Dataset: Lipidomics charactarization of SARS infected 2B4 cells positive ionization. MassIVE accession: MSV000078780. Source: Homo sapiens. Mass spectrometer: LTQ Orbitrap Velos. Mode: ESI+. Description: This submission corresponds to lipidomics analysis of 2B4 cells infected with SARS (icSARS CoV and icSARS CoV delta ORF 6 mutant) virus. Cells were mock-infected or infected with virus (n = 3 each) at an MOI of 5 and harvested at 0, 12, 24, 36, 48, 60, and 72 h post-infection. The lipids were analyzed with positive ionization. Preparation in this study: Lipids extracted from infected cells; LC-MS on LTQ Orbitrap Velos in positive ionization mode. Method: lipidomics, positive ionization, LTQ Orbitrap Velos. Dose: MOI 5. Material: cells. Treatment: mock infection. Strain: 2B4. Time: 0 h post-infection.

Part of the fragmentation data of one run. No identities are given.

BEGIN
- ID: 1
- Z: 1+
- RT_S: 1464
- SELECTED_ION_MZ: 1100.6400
1083.5974 / 12;
1082.9121 / 8;
1065.6536 / 3;
991.3959 / 3;
985.5494 / 14;
984.6359 / 3;
967.6647 / 6;
965.5889 / 2;
911.4913 / 17;
910.6412 / 5;
859.5722 / 33;
858.6484 / 16;
857.6631 / 4;
835.4937 / 100;
834.4858 / 56;
833.4522 / 15;
795.4487 / 5;
794.4498 / 6;
779.5123 / 7;
778.5627 / 4;
761.5909 / 3;
743.4199 / 5;
742.4756 / 4;
611.3777 / 3;
610.4150 / 3;
575.3872 / 3;
574.4009 / 4;
573.3785 / 3;
551.2986 / 16;
550.3533 / 22;
549.3468 / 14;
493.2951 / 2;
302.2716 / 2;
290.1814 / 8;
289.1949 / 11;
265.1393 / 3
END

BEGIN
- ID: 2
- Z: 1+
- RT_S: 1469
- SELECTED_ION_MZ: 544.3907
536.0129 / 4;
535.1795 / 10;
527.3610 / 48;
526.4098 / 100;
525.5038 / 16;
512.3584 / 6;
509.3517 / 38;
508.3571 / 14;
502.3850 / 4;
500.4960 / 5;
498.4414 / 11;
497.3044 / 13;
488.3028 / 38;
487.3472 / 12;
485.3206 / 9;
484.4371 / 4;
457.3286 / 13;
446.3238 / 8;
432.3162 / 4;
414.3500 / 4;
401.3073 / 6;
397.3447 / 4;
396.4188 / 5;
383.1788 / 15;
355.2136 / 7;
332.2668 / 6;
316.3407 / 9;
304.1882 / 4;
298.3439 / 4;
288.2487 / 9;
284.2913 / 5;
283.3538 / 4;
271.2923 / 5;
270.3254 / 9;
257.2056 / 4;
184.0575 / 20
END

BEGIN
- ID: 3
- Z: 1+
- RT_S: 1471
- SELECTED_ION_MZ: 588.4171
579.5682 / 5;
571.3497 / 37;
570.3819 / 21;
553.4048 / 6;
552.3700 / 5;
544.5148 / 3;
532.4103 / 10;
476.3708 / 3;
475.4242 / 2;
447.3936 / 3;
441.3331 / 5;
425.3951 / 4;
392.3906 / 3;
132.0677 / 100
END

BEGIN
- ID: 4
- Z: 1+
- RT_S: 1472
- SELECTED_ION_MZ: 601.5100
601.5097 / 3;
583.3157 / 3;
368.2835 / 2;
344.2459 / 3;
315.2495 / 47;
314.2598 / 100;
313.2681 / 63;
312.2986 / 2;
311.2754 / 4;
271.2021 / 4;
270.1943 / 8;
269.2076 / 5;
215.0896 / 2;
204.1423 / 4;
203.1461 / 3
END

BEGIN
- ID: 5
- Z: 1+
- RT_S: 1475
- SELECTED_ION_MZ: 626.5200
369.2618 / 4;
343.2660 / 2;
340.2701 / 52;
339.2842 / 100;
338.2296 / 2;
337.2135 / 2;
313.2484 / 4;
270.1912 / 3;
269.1964 / 7;
265.2050 / 2;
239.1758 / 2;
203.1413 / 5;
201.1179 / 2;
171.0533 / 2
END

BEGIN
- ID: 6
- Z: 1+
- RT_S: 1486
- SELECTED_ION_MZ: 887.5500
870.4459 / 3;
869.5831 / 17;
851.6077 / 3;
628.5123 / 3;
627.5571 / 100;
626.5515 / 27;
625.5547 / 16;
370.2516 / 3;
369.3287 / 3
END

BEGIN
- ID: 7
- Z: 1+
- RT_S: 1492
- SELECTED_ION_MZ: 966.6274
949.6506 / 14;
948.6272 / 25;
931.6133 / 79;
930.6573 / 8;
929.6059 / 5;
923.5276 / 6;
915.6233 / 20;
903.7009 / 21;
897.6241 / 100;
893.6452 / 17;
875.6556 / 43;
859.5715 / 33;
841.5491 / 86;
837.4545 / 69;
819.5066 / 73;
803.5644 / 36;
801.4824 / 6;
785.5189 / 44;
781.4252 / 52;
763.5090 / 49;
747.5176 / 15;
745.4565 / 5;
729.5147 / 7;
725.3754 / 22;
707.3995 / 8;
671.4987 / 6;
639.5023 / 41;
637.4747 / 13;
615.3527 / 6;
597.1968 / 5;
583.5418 / 9;
545.3511 / 31;
527.3686 / 18;
489.2956 / 13;
471.3185 / 10;
259.1040 / 27
END

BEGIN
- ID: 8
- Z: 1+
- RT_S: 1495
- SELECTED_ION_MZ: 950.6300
933.7442 / 100;
932.6753 / 26;
915.7272 / 32;
914.6802 / 3;
904.7542 / 2;
894.5701 / 4;
890.7392 / 12;
877.7201 / 4;
821.4685 / 10;
820.6099 / 3;
812.1631 / 2;
809.6130 / 2;
803.6237 / 7;
765.5031 / 8;
715.5880 / 7;
709.1615 / 3;
690.5776 / 5;
689.4775 / 3;
680.3345 / 2;
675.4813 / 5;
674.3802 / 4;
643.4314 / 2;
529.3434 / 2;
515.3856 / 4;
514.5045 / 4;
475.3522 / 3;
473.4337 / 3;
420.2892 / 3;
417.4919 / 2;
385.4200 / 2;
342.4054 / 2;
341.3908 / 5;
291.2000 / 2;
266.1120 / 2
END

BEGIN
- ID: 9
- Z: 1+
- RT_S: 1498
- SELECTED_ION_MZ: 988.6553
971.6602 / 3;
841.5253 / 9;
714.0888 / 5;
713.4752 / 94;
641.4429 / 3;
601.3504 / 3;
514.1191 / 4;
513.3521 / 100;
401.2057 / 9;
313.2153 / 71;
255.1362 / 6
END

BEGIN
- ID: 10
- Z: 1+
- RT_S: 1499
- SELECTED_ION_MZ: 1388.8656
1241.8362 / 13;
1113.6888 / 83;
1041.7946 / 8;
1001.6853 / 2;
914.5139 / 3;
913.5605 / 100;
855.5620 / 2;
841.6851 / 4;
801.5959 / 2;
729.5187 / 6;
713.4694 / 73;
655.5991 / 3;
641.4749 / 2;
601.4019 / 9;
529.0699 / 3;
513.3494 / 74;
455.3565 / 8;
401.2815 / 16;
313.1591 / 24
END

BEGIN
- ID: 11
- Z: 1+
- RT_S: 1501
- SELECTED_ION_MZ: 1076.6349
1063.0299 / 5;
1059.7483 / 11;
1058.7715 / 9;
1057.9243 / 3;
1042.3925 / 5;
1041.5874 / 54;
1030.3334 / 3;
1021.4831 / 3;
1020.7225 / 2;
955.6158 / 3;
933.1630 / 2;
929.4780 / 17;
913.5770 / 100;
841.6196 / 7;
802.3116 / 3;
801.4290 / 63;
783.5264 / 3;
729.4965 / 24;
713.4868 / 82;
712.8603 / 4;
655.4074 / 4;
641.5361 / 4;
602.7529 / 3;
601.3221 / 64;
529.2895 / 6;
514.0337 / 4;
513.3098 / 58;
473.3289 / 2;
455.2219 / 7;
401.1871 / 37;
314.3515 / 6;
313.1906 / 35;
302.3154 / 2;
296.3470 / 3;
273.1907 / 3;
255.2003 / 7
END

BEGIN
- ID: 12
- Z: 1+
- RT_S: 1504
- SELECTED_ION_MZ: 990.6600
973.6675 / 5;
843.6069 / 12;
842.5361 / 4;
716.1531 / 3;
715.4700 / 100;
714.4952 / 67;
713.4442 / 20;
643.4396 / 2;
642.3788 / 2;
603.3696 / 3;
602.3342 / 3;
515.3598 / 52;
514.3606 / 72;
513.3494 / 48;
403.2438 / 3;
402.1816 / 5;
401.2143 / 6;
315.1953 / 15;
314.2097 / 44;
313.2021 / 54;
256.1779 / 3;
255.0965 / 6
END

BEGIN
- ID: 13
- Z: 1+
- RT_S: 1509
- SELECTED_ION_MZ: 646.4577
638.3693 / 5;
637.4486 / 16;
635.1635 / 5;
630.1725 / 6;
629.4385 / 92;
628.5333 / 92;
627.6404 / 18;
611.3668 / 49;
610.7328 / 8;
600.3701 / 10;
591.4440 / 6;
590.3322 / 41;
573.4491 / 6;
548.4861 / 7;
546.6397 / 6;
522.6467 / 5;
515.4664 / 8;
505.4501 / 13;
503.3715 / 17;
469.2462 / 6;
437.4423 / 43;
419.4885 / 9;
399.3568 / 24;
393.4371 / 5;
392.3432 / 5;
381.2606 / 24;
380.3708 / 7;
367.2175 / 35;
362.2585 / 6;
341.3760 / 7;
323.2433 / 10;
321.2034 / 5;
313.2922 / 5;
263.1341 / 7;
184.0022 / 26;
132.0508 / 100
END

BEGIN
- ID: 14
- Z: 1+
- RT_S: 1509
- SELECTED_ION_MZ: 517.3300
461.9536 / 3;
461.2589 / 80;
460.3191 / 100;
459.3804 / 14;
405.2342 / 5;
404.2330 / 7;
403.2406 / 2
END

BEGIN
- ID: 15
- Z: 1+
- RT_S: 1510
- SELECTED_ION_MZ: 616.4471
608.3979 / 6;
607.6155 / 100;
601.1446 / 6;
599.3610 / 55;
598.3276 / 60;
581.3831 / 28;
580.4948 / 16;
578.3962 / 8;
573.4263 / 13;
570.4697 / 10;
560.3804 / 14;
542.4984 / 4;
529.3456 / 4;
516.2212 / 4;
515.3735 / 21;
510.5221 / 4;
487.1498 / 5;
482.0121 / 7;
481.1227 / 5;
475.4879 / 5;
472.7863 / 4;
453.3910 / 8;
441.4311 / 5;
387.3287 / 4;
385.4489 / 4;
378.2981 / 4;
356.3145 / 4;
343.2397 / 7;
342.3620 / 6;
341.2921 / 10;
329.2796 / 14;
328.2299 / 8;
327.2903 / 5;
313.3046 / 5;
298.3724 / 5;
270.3179 / 7
END

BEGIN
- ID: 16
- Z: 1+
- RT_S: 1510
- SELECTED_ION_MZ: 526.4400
526.4362 / 100;
524.0378 / 12;
507.4215 / 64;
485.5448 / 10;
271.2829 / 28;
270.2799 / 27;
221.2635 / 11;
219.8483 / 12;
205.9313 / 11;
189.1620 / 11;
181.0448 / 11
END

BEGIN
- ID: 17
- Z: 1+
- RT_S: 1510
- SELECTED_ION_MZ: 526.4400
508.4591 / 21;
507.4933 / 100;
282.1818 / 3;
281.1682 / 2;
271.2868 / 20;
270.2919 / 16;
195.1248 / 3
END

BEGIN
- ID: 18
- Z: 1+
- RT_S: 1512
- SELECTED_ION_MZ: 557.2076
540.0878 / 100;
538.4004 / 4;
501.3022 / 4;
339.9687 / 11;
297.1836 / 6;
270.2527 / 3;
183.1426 / 12
END

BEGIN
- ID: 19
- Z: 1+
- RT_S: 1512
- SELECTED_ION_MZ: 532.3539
524.0597 / 3;
516.0280 / 3;
515.3312 / 23;
514.4205 / 26;
513.5239 / 11;
497.3723 / 8;
496.4200 / 3;
495.3665 / 2;
489.2963 / 2;
486.3594 / 7;
477.2955 / 4;
476.3060 / 100;
475.2950 / 36;
474.2964 / 21;
473.3596 / 5;
472.4241 / 3;
443.3158 / 2;
420.2189 / 6;
419.2979 / 3;
418.2820 / 3;
412.1947 / 2;
411.2717 / 7;
410.3090 / 6;
409.0696 / 2;
391.3514 / 10;
309.2936 / 3;
291.2179 / 3;
270.2071 / 4;
268.2405 / 2;
122.0065 / 3
END

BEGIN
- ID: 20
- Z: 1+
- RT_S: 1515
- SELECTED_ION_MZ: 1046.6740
1029.8395 / 17;
1029.2148 / 23;
1028.5806 / 100;
1012.1430 / 18;
1010.9376 / 10;
1010.0106 / 9;
1000.7218 / 13;
990.5476 / 13;
961.7509 / 6;
960.3824 / 10;
955.6269 / 14;
950.6425 / 8;
947.8315 / 8;
924.7037 / 6;
910.8359 / 21;
905.6671 / 10;
887.6703 / 9;
867.2885 / 16;
849.6011 / 7;
768.5308 / 11;
757.5098 / 8;
739.3560 / 7;
708.7093 / 7;
706.4452 / 7;
686.4534 / 10;
636.5450 / 8;
614.2679 / 9;
543.4191 / 9;
541.1710 / 8;
413.6759 / 19;
339.3429 / 29;
325.2783 / 31;
316.6885 / 8;
313.1848 / 9;
304.1754 / 8;
268.3087 / 31
END

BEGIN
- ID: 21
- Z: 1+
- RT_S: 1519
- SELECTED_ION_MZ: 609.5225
592.3669 / 19;
591.4924 / 37;
590.6304 / 8;
574.2485 / 7;
573.4090 / 18;
553.3617 / 27;
535.2939 / 5;
369.2243 / 21;
367.2686 / 13;
355.0368 / 12;
353.2780 / 5;
340.0255 / 6;
322.1685 / 15;
321.1820 / 45;
311.1564 / 10;
299.3046 / 6;
293.1915 / 18;
285.1911 / 5;
281.1991 / 100;
269.1760 / 5;
265.1282 / 15;
263.2149 / 25;
239.1397 / 7;
225.1618 / 42;
221.0935 / 5;
213.0931 / 6;
211.0909 / 6;
197.1172 / 6;
185.1158 / 7;
183.0993 / 12;
173.1624 / 5;
171.0713 / 6;
169.1073 / 14;
159.1036 / 5;
155.1348 / 18;
141.0540 / 12
END

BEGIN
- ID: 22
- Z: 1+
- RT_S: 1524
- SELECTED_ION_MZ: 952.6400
935.6934 / 2;
934.7166 / 4;
917.6619 / 13;
879.6286 / 12;
878.8798 / 3;
861.6602 / 9;
824.4553 / 4;
823.5069 / 100;
822.4760 / 37;
821.5448 / 3;
805.4793 / 31;
804.5132 / 11;
767.4529 / 69;
766.4961 / 35;
765.4233 / 4;
749.4829 / 14;
748.5167 / 6;
711.3680 / 18;
710.3717 / 14;
709.5861 / 2;
692.4755 / 3
END

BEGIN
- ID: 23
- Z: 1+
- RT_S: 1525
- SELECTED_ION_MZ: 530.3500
530.3563 / 10;
488.8098 / 7;
474.5638 / 6;
474.2849 / 39;
418.2228 / 27;
409.2954 / 23;
408.8273 / 6;
408.2931 / 10;
392.2205 / 6;
300.9105 / 9;
253.9713 / 6;
252.7290 / 6;
207.8950 / 5;
123.0742 / 19;
122.0711 / 100;
116.1248 / 5;
103.9465 / 5
END

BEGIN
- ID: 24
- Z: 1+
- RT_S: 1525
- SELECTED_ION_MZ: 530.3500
514.1610 / 2;
513.3199 / 100;
512.4066 / 19;
511.3869 / 7;
495.4508 / 2;
484.4321 / 2;
475.3395 / 14;
474.2789 / 51;
473.2772 / 36;
456.3533 / 2;
418.3214 / 2;
417.1744 / 3;
409.3648 / 25;
408.3282 / 15;
389.3145 / 20;
271.3036 / 2;
270.2856 / 5;
123.0391 / 3;
122.0275 / 7
END

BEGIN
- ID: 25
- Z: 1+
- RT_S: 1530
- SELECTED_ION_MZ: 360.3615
343.2883 / 30;
342.2802 / 100;
311.1859 / 16;
305.2224 / 3;
304.3350 / 24;
298.3430 / 3;
293.2580 / 10;
283.2403 / 4;
270.2790 / 3;
269.2583 / 11;
268.2857 / 68;
261.0970 / 3;
259.2283 / 3;
248.2262 / 3;
247.1301 / 3;
241.2504 / 4;
229.1156 / 4;
227.1739 / 4;
215.1597 / 6;
211.1404 / 4;
201.0756 / 6;
189.1290 / 3;
187.0731 / 5;
183.1691 / 3;
173.1852 / 5;
169.1039 / 3;
163.1029 / 4;
161.1518 / 5;
149.1184 / 3;
147.1501 / 3;
145.0860 / 5;
135.0978 / 4;
133.0591 / 3;
119.1204 / 4;
109.0925 / 3;
91.1292 / 8
END

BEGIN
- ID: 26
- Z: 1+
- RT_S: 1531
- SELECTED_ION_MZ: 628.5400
611.4894 / 25;
610.5056 / 15;
572.4109 / 11;
554.5186 / 12;
553.5308 / 10;
346.2477 / 38;
345.2639 / 68;
344.3310 / 13;
343.2789 / 28;
342.2772 / 99;
341.2956 / 100;
340.2901 / 18;
339.2507 / 19;
327.2537 / 8;
322.2635 / 6;
321.2255 / 15;
290.1928 / 9;
289.1992 / 23;
271.1889 / 13;
270.1869 / 7;
269.1874 / 8;
266.2004 / 14;
265.2051 / 37;
247.1792 / 9;
203.1076 / 10;
201.1071 / 9;
189.1154 / 7;
187.1004 / 7;
177.1542 / 7;
175.0706 / 9;
173.0626 / 8;
163.0953 / 13;
161.1339 / 7;
159.0560 / 6;
149.1005 / 6;
145.0523 / 9
END

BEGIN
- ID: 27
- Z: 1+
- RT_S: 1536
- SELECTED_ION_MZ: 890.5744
882.2467 / 3;
881.6036 / 3;
873.6204 / 11;
872.6635 / 100;
872.0256 / 10;
861.6671 / 9;
860.4839 / 4;
855.5773 / 15;
854.5698 / 11;
846.6059 / 4;
834.6312 / 8;
831.6859 / 3;
816.7041 / 3;
803.3951 / 3;
799.5021 / 4;
789.5640 / 3;
761.5408 / 5;
705.5230 / 17;
678.6686 / 3;
649.4501 / 3;
638.4357 / 3;
631.5822 / 16;
630.6673 / 7;
629.5361 / 3;
628.6536 / 3;
609.6489 / 15;
599.6063 / 3;
566.6062 / 3;
565.4080 / 3;
548.7034 / 6;
548.0544 / 3;
506.2294 / 7;
505.2751 / 9;
286.9836 / 5;
283.0611 / 7;
184.0976 / 3
END

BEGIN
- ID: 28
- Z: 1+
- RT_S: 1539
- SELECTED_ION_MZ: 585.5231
568.4307 / 4;
567.3918 / 9;
529.2954 / 7;
395.3685 / 4;
353.2846 / 12;
345.2018 / 4;
343.2072 / 6;
299.3122 / 14;
298.1075 / 35;
297.0963 / 38;
287.1781 / 21;
281.1928 / 29;
271.1678 / 17;
269.1607 / 100;
263.1774 / 6;
241.0964 / 7;
227.1572 / 5;
225.1729 / 12;
213.0482 / 7;
203.1023 / 28;
201.0580 / 5;
199.0396 / 6;
189.0725 / 4;
187.1297 / 7;
185.0652 / 7;
175.0520 / 5;
173.0614 / 4;
171.0568 / 9;
169.0638 / 4;
161.1454 / 4;
159.0264 / 5;
157.0105 / 8;
155.0892 / 5;
133.0569 / 5;
130.9979 / 6;
128.9934 / 4
END

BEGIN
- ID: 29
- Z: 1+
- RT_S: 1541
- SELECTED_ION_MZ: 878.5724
862.9376 / 8;
861.5852 / 28;
860.6279 / 100;
844.6047 / 6;
843.7178 / 7;
842.6513 / 16;
834.7376 / 6;
819.6093 / 8;
818.7263 / 5;
806.6340 / 6;
791.6827 / 7;
790.8690 / 5;
789.8259 / 5;
749.2177 / 7;
737.7045 / 5;
693.6718 / 5;
692.9042 / 5;
679.6779 / 5;
618.5139 / 5;
605.6230 / 13;
603.5917 / 8;
601.4507 / 5;
596.5745 / 4;
594.4962 / 5;
593.6526 / 4;
581.4350 / 6;
579.5493 / 13;
577.7333 / 5;
570.4110 / 8;
568.3360 / 62;
565.5179 / 4;
554.6100 / 6;
550.4766 / 12;
510.4055 / 5;
341.3569 / 5;
184.0165 / 23
END

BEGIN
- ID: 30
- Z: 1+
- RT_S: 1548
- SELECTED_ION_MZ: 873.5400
856.6252 / 3;
855.6223 / 18;
837.6176 / 3;
688.6511 / 4;
613.5546 / 100;
612.6221 / 18;
611.5260 / 8;
343.2236 / 4;
327.2847 / 3;
269.1399 / 2
END

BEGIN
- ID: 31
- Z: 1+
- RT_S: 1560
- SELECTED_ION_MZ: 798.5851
781.3583 / 2;
780.5543 / 15;
657.6166 / 2;
613.5234 / 19;
599.5247 / 100;
460.2325 / 7;
459.2004 / 7;
313.2612 / 2;
184.0114 / 3
END

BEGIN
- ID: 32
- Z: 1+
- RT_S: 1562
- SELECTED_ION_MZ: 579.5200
570.9044 / 4;
562.4412 / 15;
561.4221 / 15;
523.4255 / 12;
522.5005 / 4;
505.5351 / 23;
504.5247 / 14;
323.2466 / 12;
322.2512 / 26;
321.2637 / 17;
270.2332 / 37;
267.2172 / 36;
266.2131 / 100;
265.2169 / 78;
249.2085 / 6;
248.1868 / 21;
247.2038 / 15;
241.1714 / 16;
240.1872 / 51;
239.1988 / 49;
222.2259 / 5;
221.1598 / 5;
166.1581 / 5;
165.0898 / 7;
163.0867 / 5;
152.0903 / 5;
151.0938 / 10;
150.1720 / 6;
149.0511 / 7;
138.1308 / 5;
137.0452 / 10;
136.0413 / 4;
135.0393 / 11;
124.1161 / 4;
123.0729 / 7;
121.0664 / 4
END

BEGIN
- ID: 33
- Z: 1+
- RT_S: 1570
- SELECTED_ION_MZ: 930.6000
913.7513 / 72;
912.6620 / 100;
908.6948 / 22;
902.7393 / 13;
895.5822 / 17;
894.5005 / 32;
887.2125 / 31;
874.5351 / 34;
871.5208 / 18;
860.7286 / 15;
856.8296 / 37;
841.5321 / 9;
829.6234 / 10;
823.5301 / 14;
819.4703 / 14;
798.4523 / 12;
766.9140 / 10;
739.3726 / 12;
664.3523 / 10;
656.0679 / 13;
653.5546 / 17;
652.4089 / 9;
643.5569 / 9;
626.3578 / 11;
621.0407 / 9;
606.5696 / 13;
578.4688 / 10;
562.4457 / 12;
546.4907 / 9;
540.6654 / 11;
515.4841 / 9;
513.4185 / 16;
482.8784 / 18;
298.2469 / 10;
283.2126 / 21;
279.1979 / 18
END

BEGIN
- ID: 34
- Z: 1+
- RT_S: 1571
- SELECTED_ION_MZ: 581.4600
581.4598 / 100;
563.4484 / 8;
562.4459 / 4;
338.2036 / 3;
337.2005 / 6;
281.1376 / 4;
271.2819 / 53;
270.2786 / 100;
237.1117 / 5;
141.0543 / 3
END

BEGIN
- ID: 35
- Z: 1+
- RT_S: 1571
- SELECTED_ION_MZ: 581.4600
581.4531 / 45;
563.4686 / 20;
562.4794 / 17;
525.3317 / 6;
371.0353 / 3;
338.1744 / 3;
337.1785 / 6;
271.2469 / 39;
270.2556 / 100
END

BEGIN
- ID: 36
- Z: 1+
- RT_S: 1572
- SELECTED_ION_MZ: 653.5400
371.2843 / 8;
368.2640 / 20;
367.2532 / 13;
343.3040 / 17;
342.2963 / 100;
341.2961 / 88;
339.2815 / 8;
294.1934 / 9;
293.2016 / 7;
268.2160 / 10;
267.2178 / 12;
265.1745 / 8;
239.1220 / 7;
225.1062 / 8;
223.0904 / 8;
213.1134 / 12;
211.1050 / 11;
201.1257 / 12;
199.0984 / 11;
197.0948 / 11;
195.0800 / 7;
187.1032 / 10;
185.0865 / 13;
184.0482 / 8;
183.0847 / 12;
181.0483 / 7;
173.0844 / 10;
171.0741 / 13;
169.0538 / 12;
161.0703 / 7;
159.0659 / 11;
157.0455 / 11;
155.0173 / 8;
145.0512 / 11;
143.0227 / 10;
141.0059 / 7
END

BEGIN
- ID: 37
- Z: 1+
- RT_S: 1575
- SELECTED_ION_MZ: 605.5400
587.4601 / 5;
549.4906 / 5;
548.5658 / 6;
531.5385 / 15;
530.5330 / 23;
529.5179 / 2;
512.5308 / 2;
348.2708 / 2;
324.2563 / 2;
323.2707 / 8;
322.2816 / 25;
321.2623 / 23;
304.2971 / 3;
303.2508 / 3;
267.2335 / 24;
266.2266 / 87;
265.2189 / 100;
249.1852 / 4;
248.2068 / 18;
247.2071 / 23;
205.1332 / 2;
191.1376 / 2;
179.1379 / 2;
177.1145 / 3;
166.1023 / 2;
165.1182 / 5;
164.0694 / 2;
163.0845 / 5;
153.0827 / 3;
152.1552 / 2;
151.1030 / 5;
150.0618 / 4;
149.0735 / 8;
137.0651 / 4;
136.0501 / 4;
135.0819 / 10
END

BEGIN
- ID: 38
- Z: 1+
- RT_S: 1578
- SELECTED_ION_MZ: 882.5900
865.7052 / 4;
864.5975 / 100;
854.5918 / 4;
847.5561 / 6;
846.5720 / 11;
837.4410 / 2;
836.6147 / 3;
828.6696 / 3;
826.0041 / 2;
823.7307 / 6;
822.5641 / 2;
784.5373 / 2;
761.4930 / 2;
713.7563 / 2;
697.6961 / 7;
687.5994 / 7;
673.5081 / 3;
669.5457 / 3;
625.6597 / 4;
624.9078 / 4;
623.6080 / 12;
622.5109 / 43;
621.6775 / 7;
603.5796 / 2;
601.5052 / 2;
600.5967 / 6;
577.5247 / 4;
572.4971 / 4;
571.4362 / 5;
510.5455 / 3;
508.4330 / 4;
288.0931 / 3;
286.9686 / 15;
284.0318 / 2;
283.0171 / 12;
184.0054 / 22
END

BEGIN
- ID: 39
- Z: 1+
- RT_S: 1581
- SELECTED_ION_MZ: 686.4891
670.1339 / 2;
669.4946 / 58;
668.6145 / 3;
630.4250 / 2;
613.4076 / 5;
459.2929 / 27;
403.2076 / 16;
347.1414 / 5;
228.1527 / 100;
211.1206 / 4;
193.0902 / 7;
175.0865 / 8
END

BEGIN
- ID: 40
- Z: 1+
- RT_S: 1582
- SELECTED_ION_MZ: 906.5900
889.7001 / 47;
888.7530 / 100;
877.6672 / 15;
871.5116 / 11;
870.5667 / 8;
866.1792 / 5;
860.6570 / 9;
851.7339 / 6;
850.4944 / 8;
847.3784 / 4;
846.7662 / 6;
815.7625 / 4;
808.6191 / 5;
799.8068 / 7;
795.1820 / 4;
777.5096 / 7;
755.6776 / 9;
754.5381 / 6;
748.6892 / 4;
734.5042 / 4;
721.4089 / 11;
707.6023 / 5;
683.5019 / 5;
651.6801 / 19;
646.6014 / 33;
623.6557 / 8;
614.6184 / 4;
606.5296 / 6;
605.5801 / 4;
579.7933 / 8;
538.4612 / 7;
535.6213 / 4;
522.6947 / 5;
521.4627 / 5;
508.5644 / 4;
491.3655 / 4
END
